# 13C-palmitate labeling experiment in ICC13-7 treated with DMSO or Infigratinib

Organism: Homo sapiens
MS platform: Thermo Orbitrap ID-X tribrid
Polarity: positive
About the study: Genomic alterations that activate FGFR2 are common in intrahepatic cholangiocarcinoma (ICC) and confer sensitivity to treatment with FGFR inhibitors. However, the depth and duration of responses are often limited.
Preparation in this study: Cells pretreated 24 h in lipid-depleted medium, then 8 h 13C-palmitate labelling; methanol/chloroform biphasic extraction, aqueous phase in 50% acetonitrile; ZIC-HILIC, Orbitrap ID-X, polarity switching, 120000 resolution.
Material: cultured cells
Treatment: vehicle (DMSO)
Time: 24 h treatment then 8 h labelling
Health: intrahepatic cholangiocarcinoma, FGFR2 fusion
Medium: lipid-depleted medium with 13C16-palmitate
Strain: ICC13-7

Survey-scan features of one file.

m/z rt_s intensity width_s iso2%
408.040 783 1.5e3 18 -
413.102 783 9.5e2 23 -
407.115 788 5.5e4 23 -
419.086 788 1.7e4 23 -
421.111 788 1.6e4 23 -
406.119 788 1.3e4 18 40
433.111 788 8.5e3 18 -
418.090 788 8.3e3 18 -
400.133 788 5.6e3 18 -
429.096 788 5.5e3 23 -
418.144 788 4.1e3 18 -
401.214 788 1.9e3 28 -
430.153 788 1.8e3 23 -
437.077 788 1.6e3 27 -
429.122 788 1.5e3 32 -
432.020 788 1.3e3 18 -
430.127 792 1.7e4 14 -
436.028 792 1.5e4 23 -
435.031 792 1.3e4 28 -
402.057 792 1.1e4 23 -
409.035 792 5.9e3 32 -
418.204 792 4.6e3 18 -
428.180 792 4.4e3 32 -
434.035 792 4.0e3 23 -
426.113 792 2.2e3 81 -
405.116 792 2.0e3 27 -
402.036 792 1.9e3 27 -
417.037 792 1.8e3 37 -
406.128 797 1.7e5 18 23
437.143 797 1.1e5 23 4
419.132 797 1.1e5 23 2
418.136 797 6.0e4 23 19
436.146 797 5.7e4 23 15
414.114 797 3.0e4 23 -
418.127 797 2.5e4 32 -
401.116 797 2.2e4 23 -
432.013 797 2.1e4 27 7
412.107 797 2.0e4 23 -
428.176 797 1.8e4 18 -
435.619 797 1.8e4 18 -
436.117 797 1.6e4 23 -
409.104 797 1.3e4 23 96
410.031 797 1.0e4 27 -
432.220 797 9.3e3 32 -
431.099 797 8.1e3 32 -
404.074 797 6.8e3 23 -
410.141 797 6.6e3 18 -
416.069 797 6.3e3 18 -
416.567 797 5.9e3 18 -
405.095 797 5.9e3 18 -
412.117 797 5.8e3 72 -
435.150 797 5.4e3 23 -
432.143 797 5.2e3 23 -
401.617 797 5.0e3 18 -
438.172 797 4.2e3 23 -
433.552 797 3.9e3 14 -
412.608 797 3.6e3 23 -
426.614 797 2.9e3 18 -
427.113 797 2.9e3 23 -
403.108 797 2.9e3 18 -
415.571 797 2.8e3 18 -
435.062 797 2.1e3 37 -
408.253 797 1.3e3 23 -
411.052 797 1.2e3 23 -
439.382 797 1.0e3 23 -
430.389 797 9.9e2 32 -
427.106 801 1.4e5 27 3
420.163 801 3.2e4 23 -
405.086 801 2.8e4 27 -
404.178 801 2.3e4 18 -
413.616 801 1.7e4 18 -
429.131 801 1.1e4 66 -
431.017 801 9.7e3 32 -
423.119 801 9.5e3 23 -
418.146 801 9.5e3 32 -
415.118 801 7.9e3 18 -
425.071 801 7.8e3 23 -
423.097 801 6.8e3 32 -
400.617 801 6.7e3 18 -
417.139 801 6.1e3 23 -
428.106 801 6.0e3 27 -
403.101 801 5.4e3 27 -
434.110 801 3.9e3 27 -
430.601 801 2.9e3 18 -
421.982 801 2.6e3 18 -
408.992 801 2.3e3 23 -
402.603 801 1.7e3 18 -
431.073 806 3.6e5 18 1
308.064 806 7.6e3 18 -
427.068 806 3.9e3 27 -
416.178 806 2.1e3 46 -
413.090 806 1.9e3 27 -
405.009 811 1.9e5 18 4
422.036 811 7.3e4 18 -
438.131 811 2.1e4 18 -
426.991 811 2.1e4 18 -
414.161 815 4.4e3 37 -
425.194 815 1.3e3 39 -
423.079 820 4.4e6 18 1
417.091 820 3.2e5 23 2
405.068 820 9.5e4 23 -
406.104 820 5.9e4 23 -
403.095 820 4.6e4 18 -
433.056 820 3.8e4 23 -
400.148 820 3.2e4 18 -
431.065 820 2.6e4 23 -
415.046 820 2.0e4 18 -
420.120 820 1.9e4 23 58
413.054 820 1.6e4 14 -
402.099 820 1.1e4 18 -
429.091 820 8.6e3 28 -
433.065 820 8.4e3 14 -
427.099 820 8.2e3 33 -
424.089 820 7.9e3 14 -
438.001 820 7.0e3 14 -
430.068 820 6.5e3 23 -
412.058 820 6.5e3 24 -
412.005 820 5.6e3 19 -
402.103 820 5.3e3 18 -
437.224 820 4.2e3 28 -
425.005 820 4.2e3 19 -
212.043 820 3.5e3 23 -
414.090 820 2.9e3 34 -
415.070 820 2.8e3 19 -
399.081 820 2.4e3 28 -
286.022 820 1.3e3 28 -
406.039 824 3.6e4 19 -
409.150 824 3.6e4 23 -
439.073 824 3.5e4 23 -
401.061 824 2.8e4 19 -
424.115 824 1.8e4 24 -
437.065 824 1.2e4 24 -
405.022 824 1.1e4 23 -
423.086 824 1.1e4 24 -
413.184 824 7.7e3 48 -
434.142 824 7.5e3 28 -
415.976 824 6.4e3 34 -
427.045 824 6.4e3 24 -
428.020 824 4.6e3 29 -
428.095 824 3.8e3 34 -
400.141 824 3.4e3 23 -
411.120 824 3.1e3 95 -
417.150 824 3.0e3 62 -
403.993 824 2.9e3 29 -
430.134 824 2.9e3 52 -
414.033 824 2.3e3 34 -
430.086 824 2.3e3 61 -
433.085 824 2.2e3 58 -
437.005 824 2.2e3 39 -
423.126 824 2.1e3 28 -
402.084 829 3.8e4 19 -
430.053 829 3.0e4 19 -
422.074 829 2.8e4 19 -
400.092 829 1.9e4 19 -
401.140 829 1.2e4 24 -
423.059 829 1.2e4 29 -
412.043 829 8.6e3 15 -
419.150 829 8.3e3 19 -
414.025 829 7.9e3 24 -
432.170 829 7.5e3 15 -
418.155 829 7.5e3 24 -
414.076 829 6.5e3 19 -
421.063 829 3.9e3 24 -
423.166 829 3.6e3 19 -
428.183 829 3.5e3 34 -
424.145 829 3.3e3 39 -
400.154 829 2.8e3 34 -
423.111 829 2.7e3 29 -
438.110 829 2.4e3 29 -
406.045 829 2.0e3 20 -
429.017 829 1.9e3 49 -
406.165 829 1.7e3 38 -
407.085 829 1.1e3 44 -
424.138 834 2.9e4 25 -
439.047 834 2.3e4 20 -
424.055 834 1.5e4 20 -
403.014 834 7.7e3 25 -
426.145 834 7.3e3 15 -
421.150 834 5.5e3 49 -
438.051 834 5.5e3 15 -
401.149 834 4.4e3 29 -
429.011 834 4.1e3 30 -
402.015 834 3.1e3 24 -
410.184 834 2.2e3 52 -
434.150 839 8.7e3 54 -
412.084 839 4.7e3 20 -
400.142 839 2.6e3 25 -
406.985 839 2.4e3 20 -
400.051 839 1.9e3 25 -
430.021 839 1.5e3 30 -
400.639 844 2.4e4 20 -
401.643 844 1.4e4 15 -
404.189 844 5.5e3 20 -
400.137 844 4.9e3 39 -
434.092 844 2.6e3 50 -
411.184 844 1.8e3 30 -
437.717 844 1.6e3 35 -
432.949 844 1.6e3 20 -
421.057 844 1.6e3 30 -
420.108 844 1.5e3 69 -
